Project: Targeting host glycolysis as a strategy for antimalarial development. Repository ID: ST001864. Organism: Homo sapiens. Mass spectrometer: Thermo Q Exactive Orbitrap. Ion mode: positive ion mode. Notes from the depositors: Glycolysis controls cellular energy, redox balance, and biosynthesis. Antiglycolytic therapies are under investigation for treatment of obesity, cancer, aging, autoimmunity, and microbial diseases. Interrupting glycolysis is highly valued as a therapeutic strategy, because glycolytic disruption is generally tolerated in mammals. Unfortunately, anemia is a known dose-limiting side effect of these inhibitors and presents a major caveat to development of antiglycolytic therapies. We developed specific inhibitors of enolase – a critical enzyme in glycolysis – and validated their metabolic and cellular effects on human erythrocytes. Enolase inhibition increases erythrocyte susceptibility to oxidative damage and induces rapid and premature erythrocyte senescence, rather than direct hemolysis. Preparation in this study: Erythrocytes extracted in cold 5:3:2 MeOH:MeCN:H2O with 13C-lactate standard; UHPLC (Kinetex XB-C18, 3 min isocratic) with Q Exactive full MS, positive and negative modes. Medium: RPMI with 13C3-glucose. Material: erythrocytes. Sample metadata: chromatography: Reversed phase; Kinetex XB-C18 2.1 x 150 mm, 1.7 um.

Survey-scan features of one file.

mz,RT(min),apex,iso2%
79.022,0.05,9.9e7,-
279.159,0.18,2.4e6,-
74.061,0.19,9.5e6,-
79.022,0.22,9.2e7,-
74.061,0.22,1.0e7,-
81.018,0.22,4.7e6,-
79.022,0.31,9.7e7,-
81.018,0.35,4.3e6,-
74.061,0.51,9.9e6,-
79.022,0.65,7.8e7,-
100.076,0.66,1.0e7,-
74.061,0.70,1.1e7,-
163.940,0.71,3.5e5,-
135.946,0.72,6.2e5,-
79.022,0.74,7.3e7,-
74.061,0.75,1.1e7,-
79.022,0.79,7.9e7,-
149.024,0.81,6.4e6,-
279.159,0.81,2.5e6,-
81.018,0.84,3.3e6,-
148.977,0.84,1.2e6,-
176.972,0.84,7.6e5,-
146.962,0.84,6.8e5,-
171.993,0.84,5.8e5,-
169.978,0.84,5.6e5,-
139.988,0.84,4.2e5,-
131.975,0.84,4.1e5,-
154.990,0.84,3.9e5,-
99.513,0.85,9.6e5,-
199.988,0.85,4.9e5,-
115.965,0.85,4.8e5,-
111.021,0.85,4.4e5,-
79.024,0.87,5.1e5,-
79.019,0.89,1.2e6,-
100.511,0.89,4.1e5,-
184.986,0.91,6.0e5,-
116.972,0.91,4.1e5,-
125.961,0.91,3.5e5,-
158.962,0.92,4.0e6,-
128.951,0.92,2.3e6,-
186.956,0.92,1.4e6,-
130.967,0.92,1.1e6,-
141.959,0.92,7.0e5,-
107.951,0.92,3.8e5,-
159.969,0.92,3.6e5,-
161.970,0.92,3.1e5,-
143.959,0.92,3.0e5,-
113.964,0.93,1.7e6,-
83.038,0.93,5.7e5,-
82.538,0.94,9.6e6,-
159.017,0.94,5.4e5,49
98.513,0.94,4.0e5,-
182.985,0.94,3.4e5,-
128.020,0.96,1.2e7,-
110.009,0.96,4.8e6,-
141.007,0.97,1.3e6,46
117.991,0.97,1.1e6,48
136.001,0.97,6.1e5,-
227.945,0.97,4.5e5,-
179.991,0.97,4.4e5,-
71.030,0.98,4.9e6,-
82.015,0.98,4.2e6,14
125.987,0.98,4.1e6,-
79.019,0.98,3.9e6,-
157.084,0.98,2.4e6,-
70.014,0.98,1.9e6,-
143.997,0.98,1.9e6,-
84.961,0.98,1.4e6,-
101.031,0.98,1.2e6,-
165.007,0.98,1.0e6,-
102.971,0.98,8.0e5,-
231.971,0.98,7.5e5,51
188.023,0.98,6.0e5,-
145.035,0.98,5.3e5,-
89.524,0.98,4.0e5,-
203.077,0.98,3.9e5,-
262.913,0.98,3.7e5,-
254.987,0.98,3.6e5,-
146.996,0.98,3.6e5,-
80.035,0.98,3.4e5,-
244.947,0.98,3.4e5,-
208.955,0.98,3.3e5,-
137.998,0.98,3.2e5,-
252.163,0.98,3.2e5,-
112.539,0.98,3.2e5,-
168.445,0.98,3.0e5,-
128.020,0.99,2.7e7,14
82.538,0.99,2.4e7,-
151.035,0.99,2.2e7,14
110.009,0.99,1.0e7,14
94.046,0.99,9.9e6,-
123.041,0.99,9.3e6,15
100.025,0.99,8.7e6,16
83.537,0.99,3.8e6,-
90.527,0.99,3.6e6,-
105.004,0.99,3.6e6,15
129.020,0.99,3.4e6,10
83.038,0.99,3.3e6,-
242.000,0.99,2.8e6,28
73.533,0.99,2.7e6,-
152.036,0.99,2.6e6,6
146.030,0.99,1.9e6,16
118.035,0.99,1.8e6,18
86.994,0.99,1.7e6,14
83.040,0.99,1.7e6,-
218.984,0.99,1.6e6,26
141.051,0.99,1.6e6,16
95.045,0.99,1.5e6,-
167.013,0.99,1.5e6,-
111.010,0.99,1.4e6,-
124.042,0.99,1.1e6,-
94.546,0.99,1.1e6,-
88.024,0.99,9.1e5,-
81.521,0.99,8.7e5,-
94.548,0.99,7.9e5,-
97.992,0.99,7.7e5,-
72.029,0.99,7.4e5,-
265.016,0.99,7.4e5,-
223.989,0.99,7.1e5,-
71.530,0.99,6.2e5,-
156.014,0.99,6.0e5,-
169.046,0.99,5.4e5,-
72.082,0.99,5.0e5,-
216.951,0.99,4.9e5,-
200.973,0.99,4.8e5,-
85.089,0.99,4.2e5,-
239.967,0.99,4.1e5,-
164.067,0.99,4.0e5,-
74.532,0.99,3.8e5,-
74.033,0.99,3.6e5,-
93.603,0.99,3.3e5,-
120.981,0.99,3.1e5,-
146.165,1.00,8.9e6,-
215.223,1.00,1.2e6,-
271.188,1.00,1.0e6,-
171.099,1.00,6.3e5,-
132.998,1.00,6.2e5,-
158.165,1.00,3.3e5,-
203.223,1.01,1.2e7,-
129.139,1.01,3.8e6,-
147.113,1.01,2.5e6,-
112.113,1.01,1.9e6,-
133.097,1.01,1.8e6,-
116.071,1.01,1.6e6,-
130.087,1.01,1.3e6,-
112.896,1.01,4.8e5,-
268.961,1.01,3.6e5,-
91.543,1.02,4.9e5,-
318.938,1.02,4.0e5,-
110.072,1.02,3.1e5,-
122.925,1.04,1.1e7,-
90.977,1.04,6.8e6,-
288.918,1.04,1.3e6,25
204.957,1.04,9.7e5,14
340.932,1.04,5.6e5,-
272.945,1.05,1.6e6,12
424.894,1.05,9.4e5,18
122.058,1.05,8.4e5,-
304.893,1.05,8.3e5,29
356.906,1.05,7.6e5,19
372.880,1.05,5.1e5,-
408.919,1.05,4.8e5,-
440.868,1.06,7.0e5,28
99.532,1.06,6.7e5,-
492.881,1.06,4.7e5,-
508.856,1.06,4.2e5,-
560.869,1.06,4.1e5,-
576.843,1.06,3.8e5,-
220.935,1.06,3.7e5,-
644.831,1.06,3.5e5,-
101.004,1.08,4.0e6,-
320.867,1.08,4.9e5,-
456.842,1.08,4.3e5,-
524.830,1.08,3.0e5,-
317.115,1.09,2.1e6,-
301.141,1.09,2.0e6,-
153.100,1.09,4.3e5,-
116.978,1.09,4.1e5,-
189.160,1.11,2.6e6,-
682.798,1.11,2.3e6,21
514.875,1.11,2.2e6,8
750.785,1.11,1.7e6,-
666.824,1.11,1.7e6,15
362.926,1.11,1.5e6,-
582.863,1.11,1.4e6,-
734.811,1.11,1.3e6,-
834.747,1.11,1.1e6,30
650.850,1.11,9.8e5,-
177.061,1.11,7.0e5,-
498.901,1.11,6.6e5,-
718.838,1.11,6.5e5,-
193.035,1.11,6.5e5,-
886.760,1.11,6.0e5,-
870.786,1.11,5.4e5,-
566.889,1.11,4.2e5,-
155.079,1.11,3.8e5,-
122.925,1.12,3.0e7,15
242.926,1.12,2.3e7,7
258.899,1.12,2.2e7,14
274.873,1.12,1.5e7,-
